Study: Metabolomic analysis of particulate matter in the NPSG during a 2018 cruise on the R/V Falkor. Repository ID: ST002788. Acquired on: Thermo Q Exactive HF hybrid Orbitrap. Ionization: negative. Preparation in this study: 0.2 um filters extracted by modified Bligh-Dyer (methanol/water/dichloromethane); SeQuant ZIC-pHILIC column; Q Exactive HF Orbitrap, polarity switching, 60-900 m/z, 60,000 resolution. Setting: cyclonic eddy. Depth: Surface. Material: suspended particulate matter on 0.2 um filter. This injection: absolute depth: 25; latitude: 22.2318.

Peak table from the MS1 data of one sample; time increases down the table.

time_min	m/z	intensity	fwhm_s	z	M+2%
21.36	288.964	2.7e5	16	-	-
21.36	340.910	2.4e5	10	-	-
21.36	629.779	1.8e5	6	-	-
21.37	738.113	6.5e5	17	-	-
21.37	799.728	6.4e5	14	1	-
21.37	864.718	5.9e5	17	-	-
21.37	399.884	4.7e5	13	-	-
21.37	789.740	4.6e5	25	-	-
21.37	860.383	3.3e5	21	-	-
21.37	409.382	2.6e5	10	-	-
21.37	237.932	2.5e5	19	-	-
21.37	408.883	2.2e5	24	-	-
21.37	667.470	2.2e5	5	-	-
21.37	808.759	2.0e5	5	-	-
21.37	108.006	2.0e5	11	-	-
21.39	760.091	4.7e5	11	-	-
21.39	339.925	2.9e5	13	-	-
21.39	675.276	2.1e5	6	-	-
21.39	225.968	2.0e5	11	-	-
21.39	76.969	1.7e5	8	-	-
21.40	838.057	6.9e5	21	-	-
21.40	719.430	3.3e5	16	-	-
21.40	143.990	3.3e5	11	-	-
21.40	354.936	3.2e5	9	-	-
21.40	325.904	3.1e5	8	-	-
21.40	621.286	3.1e5	13	-	-
21.40	716.757	2.5e5	9	-	-
21.40	716.129	2.1e5	8	-	-
21.42	873.378	6.2e5	20	-	-
21.42	270.943	5.5e5	31	-	-
21.42	310.935	5.4e5	30	-	-
21.42	523.859	5.1e5	11	-	-
21.42	803.070	4.6e5	21	-	-
21.42	227.404	3.7e5	20	-	-
21.42	356.874	3.7e5	64	-	-
21.42	313.918	3.5e5	25	-	-
21.42	697.107	3.3e5	22	-	-
21.42	878.210	3.2e5	21	2	-
21.42	622.818	3.1e5	13	-	-
21.42	808.063	3.0e5	8	-	-
21.42	720.267	2.7e5	12	-	-
21.42	273.925	2.5e5	12	-	-
21.42	672.825	2.4e5	5	-	-
21.42	470.838	2.4e5	11	-	-
21.42	664.308	2.3e5	8	-	-
21.42	127.995	2.0e5	4	-	-
21.43	139.993	6.0e5	22	-	-
21.43	309.951	5.6e5	83	-	-
21.43	293.920	3.2e5	30	-	-
21.43	675.301	3.0e5	10	-	-
21.43	315.902	3.0e5	22	-	-
21.43	363.895	2.6e5	16	-	-
21.43	445.890	2.5e5	10	-	-
21.43	356.399	2.4e5	11	-	-
21.43	167.988	2.1e5	8	-	-
21.43	312.876	2.1e5	14	-	-
21.43	90.970	1.7e5	9	-	-
21.45	719.097	5.5e5	24	-	-
21.45	711.433	4.0e5	24	-	-
21.45	674.269	3.1e5	17	-	-
21.45	569.813	2.9e5	6	-	-
21.45	337.390	2.7e5	6	-	-
21.45	748.292	2.6e5	13	-	-
21.45	589.831	2.4e5	12	-	-
21.45	180.925	2.3e5	6	-	-
21.45	697.280	2.1e5	10	-	-
21.45	661.789	1.9e5	8	-	-
21.45	354.892	1.5e5	9	-	-
21.46	269.959	6.6e5	83	-	-
21.46	689.449	5.7e5	30	-	-
21.46	662.774	5.5e5	17	-	-
21.46	343.897	5.4e5	63	-	-
21.46	454.853	5.0e5	11	-	-
21.46	146.979	4.8e5	38	-	-
21.46	717.445	4.8e5	12	-	-
21.46	821.721	4.4e5	18	-	-
21.46	602.805	4.4e5	24	-	-
21.46	684.110	3.6e5	10	-	-
21.46	720.769	3.4e5	43	-	-
21.46	81.990	3.4e5	24	-	-
21.46	759.408	3.4e5	15	-	-
21.46	708.769	3.2e5	16	-	-
21.46	168.961	3.2e5	77	-	-
21.46	814.234	2.5e5	4	-	-
21.46	82.974	2.4e5	23	-	-
21.48	160.949	6.5e5	63	-	-
21.48	416.899	4.4e5	44	-	-
21.48	697.441	3.8e5	4	-	-
21.48	227.948	3.8e5	19	-	-
21.48	782.076	3.8e5	39	-	-
21.48	641.781	3.5e5	8	-	-
21.48	676.111	3.4e5	19	-	-
21.48	732.763	3.2e5	6	-	-
21.48	164.977	2.6e5	16	-	-
21.48	378.873	2.4e5	11	-	-
21.48	394.929	2.2e5	9	-	-
21.48	379.918	2.1e5	11	-	-
21.48	359.892	2.0e5	17	-	-
21.48	378.906	1.8e5	5	-	-
21.49	204.970	4.9e5	55	-	-
21.49	482.871	3.2e5	7	-	-
21.49	674.770	3.1e5	9	-	-
21.49	376.371	2.8e5	10	-	-
21.49	246.904	2.1e5	7	-	-
21.50	646.791	6.6e5	17	-	-
21.50	768.738	3.9e5	19	-	-
21.50	337.888	3.2e5	13	-	-
21.52	159.067	2.7e5	9	-	-
21.52	172.062	1.8e5	5	-	-
21.53	144.056	1.9e5	5	-	-
